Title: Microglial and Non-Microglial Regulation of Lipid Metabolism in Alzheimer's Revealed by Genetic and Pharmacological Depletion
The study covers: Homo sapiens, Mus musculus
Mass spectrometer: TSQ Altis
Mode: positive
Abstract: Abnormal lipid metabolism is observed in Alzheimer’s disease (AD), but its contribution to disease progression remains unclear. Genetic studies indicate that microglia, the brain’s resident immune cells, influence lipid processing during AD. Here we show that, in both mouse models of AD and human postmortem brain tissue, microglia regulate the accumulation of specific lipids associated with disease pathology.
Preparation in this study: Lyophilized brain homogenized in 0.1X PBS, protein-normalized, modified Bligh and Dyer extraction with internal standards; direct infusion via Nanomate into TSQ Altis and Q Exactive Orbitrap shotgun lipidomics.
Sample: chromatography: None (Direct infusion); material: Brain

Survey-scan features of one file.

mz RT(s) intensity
580.7 48 3.5e5
531.8 48 3.4e5
604.9 48 3.0e5
991.1 48 2.9e5
987.7 48 2.9e5
717.5 48 4.1e5
879.5 48 3.3e5
907.0 48 3.1e5
960.1 48 3.0e5
667.3 49 8.1e5
669.4 49 7.0e5
666.4 49 4.9e5
957.8 49 3.8e5
996.6 49 3.7e5
589.8 49 3.4e5
542.2 49 4.8e5
540.8 49 4.4e5
697.1 49 4.0e5
615.2 49 3.8e5
970.6 49 3.1e5
944.7 50 1.1e6
564.3 50 9.1e5
922.4 50 4.5e5
627.2 50 3.8e5
731.9 50 3.5e5
913.3 50 3.5e5
976.5 50 3.3e5
959.4 50 3.2e5
933.6 50 3.2e5
982.7 50 3.1e5
964.7 50 3.0e5
949.5 50 3.0e5
995.8 50 2.8e5
895.0 50 2.8e5
989.4 50 2.8e5
991.7 50 2.7e5
730.1 50 4.3e5
756.7 50 3.9e5
751.1 50 3.9e5
603.5 50 3.7e5
662.7 50 3.7e5
982.3 50 3.3e5
677.8 50 3.3e5
887.6 50 3.1e5
871.8 50 3.1e5
937.4 50 2.8e5
974.9 50 2.8e5
674.5 51 1.7e6
780.9 51 7.1e5
591.1 51 6.4e5
587.3 51 4.8e5
598.6 51 4.4e5
592.0 51 4.3e5
698.0 51 3.3e5
876.7 51 3.2e5
578.4 51 6.2e5
579.3 51 6.0e5
727.4 51 4.5e5
580.1 51 4.3e5
777.0 51 4.0e5
970.2 51 4.0e5
913.7 51 3.9e5
599.8 51 3.3e5
896.8 51 3.2e5
665.9 51 3.2e5
707.8 51 3.1e5
936.1 51 3.0e5
977.8 51 2.9e5
753.7 52 7.0e5
573.9 52 4.4e5
890.4 52 3.9e5
997.4 52 3.8e5
716.7 52 3.7e5
672.9 52 3.6e5
623.6 52 3.2e5
967.0 52 3.1e5
920.9 52 2.8e5
969.4 52 2.8e5
808.9 52 5.2e5
531.3 52 4.2e5
871.4 52 3.2e5
977.0 52 2.8e5
650.6 52 2.7e5
619.7 53 7.2e5
939.5 53 5.0e5
938.7 53 3.9e5
555.4 53 3.9e5
858.8 53 3.7e5
974.5 53 3.6e5
624.0 53 3.3e5
907.9 53 3.1e5
856.9 53 3.0e5
601.5 53 2.9e5
540.3 53 3.7e5
881.7 53 3.6e5
936.7 53 3.6e5
877.2 53 3.3e5
914.7 53 3.2e5
664.5 53 3.1e5
568.3 54 5.1e5
641.0 54 4.4e5
972.0 54 3.9e5
863.5 54 3.9e5
966.5 54 3.8e5
647.8 54 3.7e5
971.5 54 3.5e5
826.1 54 3.4e5
912.9 54 2.8e5
746.8 54 4.4e5
521.2 54 4.0e5
508.0 54 3.7e5
603.1 54 3.4e5
888.7 54 3.1e5
515.7 54 3.1e5
671.9 54 3.0e5
686.8 55 6.5e5
735.1 55 4.0e5
867.5 55 3.8e5
915.2 55 3.6e5
530.7 55 3.4e5
899.5 55 3.4e5
980.6 55 3.0e5
979.2 55 2.9e5
950.3 55 2.8e5
691.0 55 4.5e5
632.9 55 3.9e5
615.7 55 3.0e5
964.4 55 3.0e5
967.5 55 3.0e5
706.2 56 5.1e5
811.6 56 4.7e5
952.5 56 4.6e5
613.1 56 4.6e5
535.3 56 4.5e5
555.0 56 3.8e5
585.1 56 3.6e5
906.4 56 3.5e5
956.7 56 3.4e5
704.9 56 3.4e5
864.4 56 3.3e5
927.8 56 3.2e5
653.6 56 3.2e5
899.0 56 3.2e5
872.0 56 3.2e5
918.6 56 3.1e5
887.3 56 3.1e5
962.7 56 3.0e5
988.5 56 2.9e5
595.2 56 1.3e6
754.3 56 9.0e5
848.2 56 6.1e5
759.7 56 6.0e5
599.1 56 6.0e5
631.2 56 5.1e5
744.4 56 5.0e5
661.4 56 4.4e5
834.1 56 4.0e5
588.1 56 3.5e5
819.3 56 3.5e5
630.1 56 3.5e5
678.5 56 3.5e5
728.9 56 3.5e5
628.9 56 3.5e5
645.8 56 3.1e5
861.1 56 3.0e5
858.0 56 3.0e5
982.7 56 2.9e5
560.0 56 2.8e5
620.5 57 5.8e5
928.6 57 5.2e5
508.2 57 5.0e5
619.4 57 5.0e5
673.9 57 3.9e5
687.7 57 3.7e5
913.3 57 3.7e5
876.6 57 3.5e5
649.9 57 3.3e5
726.3 57 3.3e5
588.7 57 3.2e5
976.4 57 3.2e5
888.3 57 3.2e5
665.4 57 3.0e5
655.7 57 2.8e5
640.5 57 4.8e5
751.7 57 4.5e5
573.2 57 4.4e5
921.4 57 4.1e5
626.2 57 4.1e5
828.8 57 4.0e5
891.1 57 3.9e5
624.3 57 3.7e5
622.6 57 3.6e5
827.8 57 3.5e5
897.1 57 3.5e5
553.2 58 1.4e6
551.3 58 1.2e6
549.2 58 9.2e5
567.3 58 7.8e5
594.2 58 4.7e5
527.9 58 4.2e5
897.5 58 3.9e5
961.6 58 3.8e5
863.9 58 3.7e5
720.8 58 3.6e5
869.4 58 3.5e5
905.6 58 3.4e5
660.9 58 3.2e5
967.8 58 3.0e5
957.5 58 3.0e5
981.4 58 2.8e5
505.2 58 8.8e5
697.4 58 8.0e5
579.3 58 4.0e5
911.5 58 4.0e5
896.4 58 3.7e5
659.6 58 3.7e5
745.9 58 3.6e5
627.6 58 3.5e5
827.0 58 3.3e5
873.6 58 3.2e5
903.7 58 3.1e5
882.2 58 3.1e5
880.2 58 3.0e5
959.9 58 3.0e5
610.6 58 3.0e5
965.5 58 2.9e5
983.5 58 2.8e5
982.5 58 2.8e5
856.6 59 5.8e5
773.6 59 5.0e5
778.1 59 5.0e5
701.5 59 4.7e5
928.9 59 4.5e5
803.9 59 4.2e5
901.1 59 3.9e5
924.5 59 3.9e5
561.3 59 3.9e5
581.3 59 3.8e5
614.3 59 3.8e5
913.7 59 3.6e5
650.3 59 3.6e5
749.9 59 3.4e5
558.9 59 3.3e5
573.7 59 3.2e5
867.8 59 3.2e5
630.5 59 2.9e5
707.8 59 4.9e5
887.7 59 3.1e5
628.4 59 3.0e5
886.2 59 2.9e5
509.2 60 1.7e6
512.3 60 1.2e6
709.6 60 6.4e5
648.8 60 3.5e5
860.2 60 3.4e5
654.2 60 3.3e5
900.4 60 3.3e5
871.6 60 3.3e5
902.5 60 3.3e5
978.3 60 3.2e5
922.4 60 2.9e5
935.5 60 2.8e5
613.4 60 4.5e5
663.1 60 4.2e5
827.4 60 4.2e5
892.2 60 4.1e5
627.2 60 3.7e5
996.4 60 3.6e5
992.6 60 3.5e5
990.7 60 3.3e5
993.1 60 3.0e5
643.6 60 3.0e5
994.7 60 3.0e5
917.8 60 2.8e5
690.5 301 4.9e5
622.2 301 3.5e5
620.2 302 5.1e5
925.7 302 3.6e5
867.4 303 5.8e5
612.4 303 3.4e5
831.0 303 2.9e5
956.5 303 2.8e5
675.2 303 4.0e5
689.3 303 3.3e5
631.0 304 4.0e5
604.9 304 3.9e5
861.5 304 3.0e5
635.0 305 6.7e5
686.8 305 3.8e5
645.3 305 3.5e5
660.5 305 3.1e5
777.6 306 5.1e5
677.4 306 4.3e5
878.9 306 3.3e5
780.0 307 5.9e5
727.6 307 3.4e5
729.4 307 3.2e5
891.8 307 3.1e5
731.0 307 3.0e5
663.4 307 5.0e5
748.2 307 4.0e5
886.8 307 3.9e5
662.3 307 3.2e5
633.3 307 3.2e5
904.1 307 2.9e5
833.1 307 2.8e5
879.7 308 3.3e5
620.4 308 3.1e5
857.3 308 3.1e5
747.0 309 3.7e5
657.2 310 4.5e5
826.6 310 3.4e5
758.7 311 4.6e5
615.5 311 3.4e5
906.5 311 2.9e5
940.5 311 4.5e5
658.0 311 3.2e5
648.7 311 3.2e5
877.2 311 2.8e5
942.8 311 2.8e5
999.4 312 3.0e5
927.6 313 5.6e5
832.7 313 5.3e5
808.8 313 3.8e5
719.9 313 2.8e5
870.0 313 2.8e5
650.3 314 6.0e5
749.1 314 4.0e5
871.2 314 3.6e5
862.5 314 3.4e5
736.4 315 8.1e5
624.2 315 5.8e5
853.2 315 3.5e5
833.8 315 3.0e5
856.0 315 2.9e5
670.4 316 6.4e5
663.2 316 4.5e5
825.3 316 3.0e5
666.0 317 3.9e5
688.7 317 3.2e5
668.0 317 3.1e5
889.3 318 7.0e5
806.2 318 5.7e5
714.4 318 3.8e5
671.3 319 6.7e5
655.0 319 2.9e5
622.8 319 2.8e5
709.5 319 5.9e5
615.2 319 4.0e5
633.3 319 3.4e5
663.8 319 3.0e5
675.3 320 6.5e5
957.6 320 4.5e5
901.0 320 3.1e5
728.1 321 2.9e5
603.3 322 6.6e5
872.7 322 2.9e5
631.4 323 1.0e6
823.3 323 3.4e5
662.1 323 3.0e5
908.1 323 2.9e5
706.2 323 2.8e5
647.3 323 3.9e5
627.3 323 3.5e5
617.7 323 2.8e5
868.5 324 3.9e5
602.0 324 2.9e5
962.4 324 2.8e5
618.0 324 2.8e5
779.3 325 4.2e5
748.3 325 3.5e5
835.3 325 3.1e5
886.5 325 2.8e5
806.0 325 2.7e5
625.3 326 9.4e5
858.5 326 4.5e5
687.0 326 3.1e5
703.4 327 5.6e5
859.4 327 4.5e5
707.1 327 4.0e5
925.3 327 3.7e5
639.3 327 6.0e5
629.6 327 3.2e5
861.5 327 3.2e5
860.1 327 3.1e5
875.4 327 2.8e5
988.8 327 2.8e5
754.0 328 5.2e5
882.4 328 4.0e5
980.3 328 3.1e5
898.9 328 2.9e5
726.5 329 3.8e5
890.5 329 3.8e5
702.4 329 3.5e5
958.8 329 3.3e5
608.6 329 3.1e5
749.0 329 2.8e5
616.3 330 5.0e5
778.0 330 4.4e5
758.1 330 3.7e5
